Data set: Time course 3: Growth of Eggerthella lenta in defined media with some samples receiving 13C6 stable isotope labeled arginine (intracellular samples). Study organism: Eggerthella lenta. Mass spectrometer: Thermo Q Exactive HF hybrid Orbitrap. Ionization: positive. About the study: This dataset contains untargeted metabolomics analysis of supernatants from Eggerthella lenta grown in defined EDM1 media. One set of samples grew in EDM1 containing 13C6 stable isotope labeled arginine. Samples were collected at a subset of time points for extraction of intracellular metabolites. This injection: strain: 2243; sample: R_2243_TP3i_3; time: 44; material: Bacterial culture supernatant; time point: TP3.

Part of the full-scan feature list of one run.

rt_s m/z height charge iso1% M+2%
691 70.065 2.8e5 - - -
691 198.177 2.3e5 - - -
691 136.062 1.8e5 - - -
691 84.081 2.0e5 - - -
691 196.153 6.6e4 - - -
691 215.151 4.8e4 - - -
692 86.060 4.3e5 - - -
692 214.029 3.0e5 - - -
692 113.964 2.7e5 - - -
692 214.057 1.2e5 - - -
692 173.128 4.5e4 - - -
694 60.045 4.9e5 - - -
694 196.219 5.2e4 - - -
695 74.060 3.4e5 - - -
695 119.086 8.4e4 - - -
695 562.846 4.2e4 - - -
695 200.164 4.2e4 - - -
695 73.089 4.0e4 - - -
695 214.204 5.5e4 - - -
696 584.860 4.4e4 - - -
697 214.150 3.1e5 - - -
697 159.027 6.3e4 - - -
697 214.129 5.9e4 - - -
697 195.123 4.6e4 - - -
698 126.055 1.4e5 - - -
698 78.042 7.0e4 - - -
698 119.072 5.0e4 - - -
698 195.123 4.7e4 - - -
699 214.143 1.8e5 - - -
699 196.152 5.1e4 - - -
699 70.065 2.4e5 - - -
700 90.055 5.5e5 - - -
700 106.050 4.1e4 - - -
701 214.119 1.2e5 - - -
701 228.232 4.0e4 - - -
701 239.150 3.9e4 - - -
701 214.057 9.6e4 - - -
702 60.045 5.4e5 - - -
702 88.076 2.8e5 - - -
702 196.180 1.7e5 - - -
702 215.150 4.8e4 - - -
703 86.060 4.9e5 - - -
703 61.040 3.3e5 - - -
703 196.180 1.6e5 - - -
703 215.105 1.4e5 - - -
703 231.130 8.4e4 - - -
703 119.086 8.0e4 - - -
703 153.066 4.4e4 - - -
703 214.109 3.8e5 - - -
704 159.027 6.0e4 - - -
705 171.113 4.2e4 - - -
705 70.065 2.5e5 - - -
705 213.207 1.1e5 - - -
705 214.060 1.0e5 - - -
705 214.977 9.6e4 - - -
705 76.076 4.2e4 - - -
706 120.104 5.0e5 - - -
706 214.071 4.6e5 - - -
706 214.112 2.7e5 - - -
707 214.030 3.8e5 - - -
707 61.040 3.1e5 - - -
708 223.054 4.6e4 - - -
709 86.060 4.1e5 - - -
709 214.109 3.9e5 - - -
709 214.150 3.4e5 - - -
709 214.067 2.2e5 - - -
709 215.080 8.8e4 - - -
710 90.055 5.5e5 - - -
710 74.060 3.3e5 1 5 -
710 88.076 2.8e5 - - -
710 214.130 7.4e4 - - -
710 106.050 5.0e4 - - -
710 403.233 4.3e4 - - -
711 159.027 5.3e4 - - -
711 60.045 5.4e5 - - -
711 228.232 4.6e4 - - -
712 120.104 3.3e5 - - -
712 518.318 3.9e4 - - -
713 195.123 6.0e4 - - -
713 215.150 4.5e4 - - -
714 86.060 3.6e5 - - -
714 158.019 6.6e4 - - -
714 198.177 2.3e5 - - -
714 119.086 7.8e4 - - -
714 213.977 4.2e4 - - -
715 60.045 5.7e5 - - -
715 214.050 7.4e4 - - -
716 74.060 3.3e5 - - -
716 215.081 1.2e5 - - -
717 95.049 6.1e5 - - -
717 198.196 5.9e4 - - -
717 218.084 4.5e4 - - -
718 61.040 3.3e5 - - -
718 159.026 4.8e4 - - -
720 128.951 5.6e4 - - -
